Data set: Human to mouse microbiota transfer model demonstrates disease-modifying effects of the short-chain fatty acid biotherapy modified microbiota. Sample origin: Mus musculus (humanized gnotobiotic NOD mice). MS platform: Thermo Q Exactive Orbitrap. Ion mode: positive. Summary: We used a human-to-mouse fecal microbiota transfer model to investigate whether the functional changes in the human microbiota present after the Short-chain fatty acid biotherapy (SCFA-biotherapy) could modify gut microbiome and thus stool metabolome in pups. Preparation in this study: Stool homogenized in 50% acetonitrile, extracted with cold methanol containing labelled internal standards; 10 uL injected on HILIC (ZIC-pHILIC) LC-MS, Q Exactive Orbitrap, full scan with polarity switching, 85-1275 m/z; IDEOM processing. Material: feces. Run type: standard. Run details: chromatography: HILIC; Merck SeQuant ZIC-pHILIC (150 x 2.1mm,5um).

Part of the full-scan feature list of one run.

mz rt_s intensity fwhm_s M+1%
100.112 127 1.2e5 82 -
340.192 131 1.2e5 19 34
340.340 131 9.9e4 9 -
128.082 133 1.2e5 7 -
103.087 134 1.3e5 10 -
103.087 140 3.9e5 6 -
103.087 147 3.3e5 4 -
150.113 149 5.5e5 151 -
340.328 153 1.0e5 5 -
215.077 154 8.9e4 79 -
340.316 157 1.0e5 9 -
340.294 160 1.2e5 19 -
140.082 161 4.9e5 4 -
117.066 161 3.8e5 4 -
110.071 161 3.7e5 4 -
137.082 161 2.9e5 4 -
113.071 161 2.8e5 6 -
128.082 161 2.7e5 4 -
126.066 161 2.6e5 5 -
124.087 161 2.3e5 5 -
114.066 161 2.3e5 6 -
145.097 161 2.3e5 9 -
154.098 161 2.2e5 4 -
122.071 161 2.2e5 7 -
100.039 161 1.8e5 4 -
97.076 161 1.7e5 7 -
99.055 161 1.6e5 9 -
103.087 161 1.5e5 4 -
138.067 161 1.5e5 5 -
136.087 161 1.5e5 8 -
129.066 161 1.5e5 4 -
143.082 161 1.3e5 4 -
340.192 161 1.3e5 17 40
165.078 161 1.2e5 8 -
125.082 161 1.1e5 19 -
141.066 161 1.1e5 5 -
115.087 161 9.9e4 8 -
209.103 161 9.9e4 10 -
166.098 161 9.9e4 7 -
168.114 161 9.6e4 8 -
